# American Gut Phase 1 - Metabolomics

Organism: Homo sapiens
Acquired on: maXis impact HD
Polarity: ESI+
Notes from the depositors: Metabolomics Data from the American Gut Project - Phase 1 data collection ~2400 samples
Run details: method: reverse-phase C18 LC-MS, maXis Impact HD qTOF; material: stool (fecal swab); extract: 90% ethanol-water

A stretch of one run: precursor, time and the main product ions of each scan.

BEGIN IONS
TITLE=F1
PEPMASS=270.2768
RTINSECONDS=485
270.2806 100
268.2577 3
84.0829 3
252.2777 2
END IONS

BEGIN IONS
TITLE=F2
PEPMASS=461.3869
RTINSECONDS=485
311.2956 100
313.2969 19
199.1525 18
312.3088 15
441.3779 14
177.1106 13
147.1112 11
248.7397 11
270.8822 11
439.2867 11
181.1445 10
459.2690 10
203.1381 10
165.0906 9
312.2569 8
304.3074 8
98.9875 7
125.0976 7
151.0737 7
403.3085 7
444.3758 7
161.1319 6
END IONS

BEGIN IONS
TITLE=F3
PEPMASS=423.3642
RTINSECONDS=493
423.3658 100
158.1208 56
215.1792 36
175.1474 28
193.1582 26
201.1664 25
109.0999 25
177.1622 19
405.3426 19
407.3773 18
421.3431 18
404.3531 17
203.1803 17
119.0841 16
137.0981 15
117.0688 15
379.3098 15
95.0823 13
338.2997 12
255.2137 12
96.0665 12
371.2992 11
END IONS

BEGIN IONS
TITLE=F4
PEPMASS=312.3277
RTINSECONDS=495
312.3275 100
85.1031 8
268.3024 5
199.1579 4
161.1330 3
190.9651 3
239.1455 3
270.2802 3
296.3322 3
132.0897 3
109.1011 3
232.1996 3
159.1105 3
200.2056 3
201.1558 3
213.1708 2
149.1354 2
271.2472 2
END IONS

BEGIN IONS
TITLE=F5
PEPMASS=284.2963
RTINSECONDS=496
284.2938 100
206.1620 7
282.2590 7
109.1063 6
232.1622 6
265.2589 5
111.0831 4
108.0558 4
282.2873 4
118.0742 4
127.1115 3
END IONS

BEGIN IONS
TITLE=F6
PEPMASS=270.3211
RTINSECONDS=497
177.1653 100
132.0945 92
139.0946 92
162.1004 92
86.1048 72
119.0890 69
134.0990 67
175.1111 62
111.0775 56
166.8776 56
131.0882 54
147.1134 51
END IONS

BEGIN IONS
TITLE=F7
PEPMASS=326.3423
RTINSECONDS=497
326.3380 100
324.3248 20
254.1974 10
162.1003 9
285.2630 9
247.0949 8
174.9888 8
309.2838 8
95.0487 7
272.8711 7
185.1319 7
255.2098 7
243.1165 6
256.2928 6
145.0980 6
158.1053 6
186.2277 6
187.1577 6
284.2859 6
172.1210 6
267.2722 6
285.2994 6
END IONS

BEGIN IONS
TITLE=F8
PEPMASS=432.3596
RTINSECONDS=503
191.1078 100
432.3577 61
98.9850 37
152.0839 30
164.0839 26
189.0909 19
151.0776 13
176.0806 9
110.1053 9
414.3503 9
165.0961 8
430.3973 7
123.0407 7
415.3546 6
200.1579 6
192.1088 6
109.0991 5
329.2659 5
164.1163 5
185.9347 4
190.0949 4
349.2575 4
END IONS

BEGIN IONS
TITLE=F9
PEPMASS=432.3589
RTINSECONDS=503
191.1079 100
432.3605 67
164.0833 23
189.0937 14
192.1092 14
152.0834 13
98.9840 10
414.3476 9
151.0753 8
176.0836 7
135.0815 5
203.1081 5
165.0862 5
173.0948 4
END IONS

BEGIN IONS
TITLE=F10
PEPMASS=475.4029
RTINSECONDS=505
325.3103 100
326.3178 27
473.3097 19
253.1669 15
283.2665 13
311.2780 11
327.3214 10
431.2939 10
389.3171 10
457.5442 9
133.0838 9
419.2282 8
98.9797 8
293.2922 8
363.1757 8
181.1547 7
319.2244 7
86.1034 7
196.1748 7
213.1303 7
87.0437 7
107.0690 7
END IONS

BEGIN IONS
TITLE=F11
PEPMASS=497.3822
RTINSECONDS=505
497.3849 100
494.5618 21
494.3538 13
495.5706 10
495.3819 9
317.3133 9
98.9833 7
433.2427 7
93.0722 7
167.1811 5
233.2254 5
438.3831 5
437.3766 5
155.0107 5
377.3382 5
89.0586 4
200.1515 4
494.6864 4
81.0710 4
213.1509 4
355.2347 4
471.3719 4
END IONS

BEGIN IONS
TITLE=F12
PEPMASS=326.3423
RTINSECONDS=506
284.2946 100
326.3449 59
285.3002 31
186.2222 7
324.3205 7
267.1175 6
177.1112 5
82.0593 5
187.1532 5
145.0681 4
153.1511 4
201.1599 4
97.1027 4
END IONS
